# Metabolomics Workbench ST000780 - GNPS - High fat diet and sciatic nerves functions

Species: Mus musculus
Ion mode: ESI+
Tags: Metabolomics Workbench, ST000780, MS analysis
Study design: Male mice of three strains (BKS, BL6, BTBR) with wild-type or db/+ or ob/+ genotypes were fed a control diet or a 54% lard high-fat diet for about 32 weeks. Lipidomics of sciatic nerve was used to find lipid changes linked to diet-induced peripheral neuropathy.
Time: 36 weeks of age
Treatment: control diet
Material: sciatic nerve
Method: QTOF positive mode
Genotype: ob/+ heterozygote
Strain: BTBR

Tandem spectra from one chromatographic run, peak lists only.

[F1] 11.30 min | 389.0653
#m/e, I
195.0367, 100.0
116.9686, 26.8
371.0533, 17.8
389.0658, 5.9

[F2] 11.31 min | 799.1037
#m/e, I
411.0460, 100.0
217.0181, 61.4
605.0740, 36.6
799.1003, 22.2
587.0598, 5.7

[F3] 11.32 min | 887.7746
#m/e, I
887.7776, 100.0
184.0743, 9.6
59.0627, 8.3
884.8657, 5.1
870.8218, 4.3
661.6098, 4.2
788.6146, 3.9
588.5179, 3.2
575.5005, 3.1
602.5440, 2.4
547.4556, 2.3
185.0716, 1.8
590.5157, 1.6
604.5446, 1.2

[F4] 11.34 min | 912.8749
#m/e, I
912.8724, 100.0
610.5735, 33.6
609.5724, 24.9
611.5773, 18.5
608.5712, 11.0
825.5630, 3.9
607.5571, 1.9

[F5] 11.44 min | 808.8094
#m/e, I
535.5425, 100.0
808.8156, 55.0
537.4923, 6.7

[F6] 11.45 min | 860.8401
#m/e, I
860.8422, 100.0
561.5580, 80.8
589.5906, 30.2
563.5791, 11.9
675.6287, 11.0
587.5745, 8.5
533.5248, 5.8
843.8175, 5.0

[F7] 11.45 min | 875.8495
#m/e, I
690.6462, 100.0
576.5068, 66.4
575.5000, 31.9
604.5338, 26.6
602.5203, 23.0
578.5211, 17.6
603.5312, 12.1
601.5177, 11.8
689.6476, 11.1
577.5140, 9.9
858.7566, 4.4

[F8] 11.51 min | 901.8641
#m/e, I
602.5179, 100.0
601.5168, 44.5
604.5361, 44.0
603.5320, 21.5
884.7745, 14.9
184.0733, 9.2
59.0628, 4.5

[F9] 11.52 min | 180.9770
#m/e, I
98.9765, 100.0
139.9699, 85.5
152.0593, 70.4
180.9777, 56.3
163.9649, 39.0
105.0330, 23.4
140.0056, 18.0
122.9748, 16.9
98.9824, 15.1
92.9288, 14.7
150.9862, 14.0
61.0649, 11.9
121.1031, 8.4
105.9550, 7.8

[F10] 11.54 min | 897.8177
#m/e, I
897.8157, 100.0
207.9969, 3.7
690.6492, 3.4
837.6705, 2.7
778.6028, 2.6
600.5016, 2.0
812.6623, 1.5
839.7071, 1.3
690.6298, 1.2
602.5250, 1.2
810.5823, 1.1
712.6160, 1.1
689.6435, 1.0
599.5042, 0.9

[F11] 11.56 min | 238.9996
#m/e, I
238.9996, 100.0
116.9679, 47.7
197.0417, 44.9
163.0738, 27.8
196.0400, 19.1
117.9736, 15.4
105.0337, 14.2
152.8918, 7.9
180.9783, 7.5
195.0328, 5.7
118.9764, 4.9
80.9503, 4.8
77.0384, 4.1
59.0517, 4.1

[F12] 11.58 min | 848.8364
#m/e, I
575.5007, 100.0
549.4835, 82.7
577.5173, 78.1
549.5570, 34.0
575.5729, 33.0
577.5888, 27.5
551.4984, 13.9
663.6162, 12.7
603.5330, 8.8
533.5273, 7.4
576.5061, 6.6

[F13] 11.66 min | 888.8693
#m/e, I
888.8698, 100.0
589.5896, 81.5
703.6582, 31.2
617.6221, 16.5
589.5209, 12.7
561.5596, 7.7
603.5300, 6.3
615.6180, 3.8
591.5331, 3.7
603.6006, 3.4
601.5208, 3.3

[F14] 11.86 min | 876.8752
#m/e, I
577.5169, 100.0
603.5321, 55.3
691.6490, 22.8
605.6208, 13.4
577.5878, 10.3
576.5064, 7.3
603.6030, 6.7
605.5427, 5.1
575.5016, 5.1

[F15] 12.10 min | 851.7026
#m/e, I
851.7028, 100.0
578.5184, 14.8
577.5157, 7.1
552.5034, 5.8
551.4980, 3.4
816.6582, 2.1
597.4845, 1.3
550.4877, 1.0
800.6299, 0.9
579.5204, 0.8
580.5328, 0.8
576.5009, 0.6
575.5034, 0.6

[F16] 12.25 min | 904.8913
#m/e, I
904.9012, 100.0
605.5433, 94.7
604.5369, 56.9
603.5327, 37.9
605.6212, 37.3
561.5594, 26.3
633.6513, 22.4
575.5743, 13.4
547.5403, 9.0
631.6398, 8.9
619.6393, 6.3
617.6183, 6.2
577.5164, 6.0
719.6815, 5.9

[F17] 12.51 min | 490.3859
#m/e, I
490.3841, 100.0
100.1130, 63.7
238.0863, 58.3
237.0825, 54.2
195.0357, 36.5
196.0394, 13.9
296.1403, 10.3
116.9683, 10.3
432.1198, 6.4
455.3394, 5.2
391.2830, 4.2
253.0929, 3.7
83.0873, 2.8
295.1410, 2.6

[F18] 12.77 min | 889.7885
#m/e, I
889.7935, 100.0
704.6617, 17.9
59.0628, 6.5
590.5190, 1.9
703.6593, 1.6
782.5649, 1.5
829.4982, 1.3
589.5177, 1.2
604.5433, 1.1
742.4705, 1.1
605.5501, 1.0
690.6533, 0.9
853.5511, 0.9
829.5663, 0.8

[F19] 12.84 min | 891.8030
#m/e, I
891.8094, 100.0
804.5558, 12.3
59.0630, 5.5
592.5422, 3.8
809.6492, 3.7
591.5349, 2.3
706.6699, 1.4
853.5579, 1.2
874.9086, 0.9
604.5305, 0.9
855.5615, 0.6
831.8223, 0.6
690.6515, 0.5

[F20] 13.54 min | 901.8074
#m/e, I
602.5192, 100.0
604.5349, 49.2
601.5156, 46.5
603.5345, 21.9
716.6621, 17.3
884.7756, 15.2
184.0718, 13.1

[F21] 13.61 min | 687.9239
#m/e, I
687.9332, 100.0
679.4283, 11.9
133.0858, 6.5
177.1150, 6.1
627.9702, 4.7
679.4061, 4.3
221.1402, 3.7
239.0048, 3.1
89.0613, 2.9
610.0537, 2.3
583.8895, 1.1
433.0199, 1.0

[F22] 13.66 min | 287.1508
#m/e, I
287.1472, 100.0
116.9690, 86.4
270.2166, 51.8
113.0603, 50.0
270.2810, 46.7
270.2525, 30.6
269.1588, 30.6
252.2030, 26.8
193.0034, 26.5
227.0432, 25.4
270.1665, 23.3
146.9095, 22.6
106.9668, 22.0
167.0266, 21.2

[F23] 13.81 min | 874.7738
#m/e, I
689.6421, 100.0
874.7779, 24.0
575.5017, 11.0
603.5339, 4.3

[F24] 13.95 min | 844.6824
#m/e, I
844.6750, 100.0
184.0727, 12.4
659.5937, 11.0
573.4833, 1.2
547.4749, 0.6

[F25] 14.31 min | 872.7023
#m/e, I
872.7078, 100.0
184.0735, 10.9
687.6262, 10.4
575.4995, 1.5
573.4894, 1.3
601.5207, 1.2
599.5082, 0.6
855.7448, 0.6

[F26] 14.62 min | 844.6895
#m/e, I
184.0733, 100.0
659.5947, 98.5
573.4897, 8.3

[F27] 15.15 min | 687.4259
#m/e, I
687.4319, 100.0
678.9182, 13.1
433.0269, 8.5
239.0009, 6.9
133.0869, 5.4
393.0395, 4.9
217.0177, 2.4
627.0456, 2.2
609.0370, 2.0
89.0615, 1.9
670.3954, 1.8
221.1399, 1.7
419.2416, 1.7
177.1120, 1.6

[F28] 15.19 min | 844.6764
#m/e, I
844.6730, 100.0
659.5965, 12.7
184.0737, 11.1
573.4892, 0.9

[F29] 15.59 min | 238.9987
#m/e, I
238.9991, 100.0
116.9682, 48.5
197.0417, 40.2
163.0759, 21.3
117.9714, 16.9
196.0392, 16.6
105.0341, 11.2
180.9787, 8.1
80.9489, 6.5
195.0360, 4.0
88.9381, 3.6
118.9753, 3.4
152.8903, 2.9
114.9518, 2.5

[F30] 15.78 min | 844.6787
#m/e, I
844.6771, 100.0
659.5940, 15.2
184.0734, 11.4
573.4935, 0.9

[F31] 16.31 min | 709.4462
#m/e, I
709.4456, 100.0
700.9291, 10.9
133.0853, 4.8
411.0496, 4.7
217.0187, 4.1
605.0612, 3.2
177.1122, 3.0
89.0611, 2.6
195.0365, 2.5
692.4124, 2.0
455.0116, 1.6
649.1306, 1.4
221.1368, 1.4
265.1636, 1.2

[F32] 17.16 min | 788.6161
#m/e, I
788.6143, 100.0
184.0733, 18.3
603.5328, 16.9

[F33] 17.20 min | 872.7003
#m/e, I
872.7066, 100.0
687.6246, 15.1
184.0730, 10.6
575.5011, 1.1
573.4840, 1.0
601.5101, 0.9

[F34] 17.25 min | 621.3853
#m/e, I
621.3902, 100.0
427.0110, 21.3
612.8769, 14.0
603.0275, 9.8
232.9856, 5.8
133.0862, 5.5
324.9069, 5.3
561.2042, 3.6
177.1132, 3.3
217.0163, 3.0
89.0610, 2.7
526.2161, 2.6
195.0364, 2.3
473.0382, 2.2

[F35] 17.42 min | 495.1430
#m/e, I
259.0648, 100.0
495.1398, 37.7
217.0172, 14.6
374.9369, 14.2
301.0746, 11.3
435.0241, 10.9
413.2688, 10.4
374.9883, 7.9
239.0000, 6.8
390.9607, 6.1
301.1406, 5.5

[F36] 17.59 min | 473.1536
#m/e, I
237.0835, 100.0
195.0362, 80.7
473.1570, 16.9
116.9680, 16.8
279.0943, 12.0

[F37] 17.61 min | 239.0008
#m/e, I
238.9996, 100.0
116.9684, 52.3
197.0410, 44.1
163.0753, 27.1
117.9718, 19.6
196.0421, 18.3
180.9806, 11.9
105.0346, 11.6
80.9502, 7.8
77.0423, 3.8
88.9380, 3.1
135.9838, 2.8
195.0414, 2.7
152.8908, 2.6

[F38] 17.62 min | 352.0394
#m/e, I
232.9837, 100.0
293.0039, 73.2
148.8899, 21.2
146.8732, 19.6
250.9944, 12.3
352.0406, 11.6
311.0131, 11.0
292.0242, 8.5
195.0360, 6.4

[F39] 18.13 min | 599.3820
#m/e, I
599.3791, 100.0
590.8676, 29.6
133.0879, 12.0
177.1119, 10.2
89.0623, 7.1
221.1379, 6.8
397.2362, 6.6
374.9815, 5.9
87.0458, 5.2
175.0943, 4.0
539.0425, 3.4
538.9590, 2.5
124.0785, 2.0
155.0957, 1.8

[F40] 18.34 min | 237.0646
#m/e, I
116.9685, 100.0
195.0363, 91.2
98.9760, 16.7
158.9965, 12.6
134.9786, 8.5
159.0330, 5.6
88.9372, 5.5
114.9522, 4.9

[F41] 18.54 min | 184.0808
#m/e, I
82.9988, 100.0
124.0248, 73.5
101.0095, 70.8
143.0558, 35.5
111.0040, 16.2
143.0186, 15.8
184.0807, 14.1
125.1073, 7.4
161.0710, 7.0
119.0206, 6.4
167.1056, 5.5
126.0926, 4.8

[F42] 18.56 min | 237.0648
#m/e, I
116.9684, 100.0
195.0359, 91.9
98.9761, 16.7
158.9969, 11.1
134.9789, 8.5
159.0334, 6.1
88.9375, 5.5
114.9530, 4.6

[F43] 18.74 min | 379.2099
#m/e, I
214.9539, 100.0
258.9611, 32.5
256.9654, 26.3
257.0002, 13.7
196.9429, 12.5
154.9326, 9.8
319.0001, 7.8
172.9432, 7.0
275.0109, 6.4
232.9633, 5.9
149.0224, 4.9
257.9690, 4.7

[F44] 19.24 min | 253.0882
#m/e, I
195.0354, 100.0
116.9683, 68.4
59.0629, 39.6
253.0888, 9.6
134.9786, 5.7
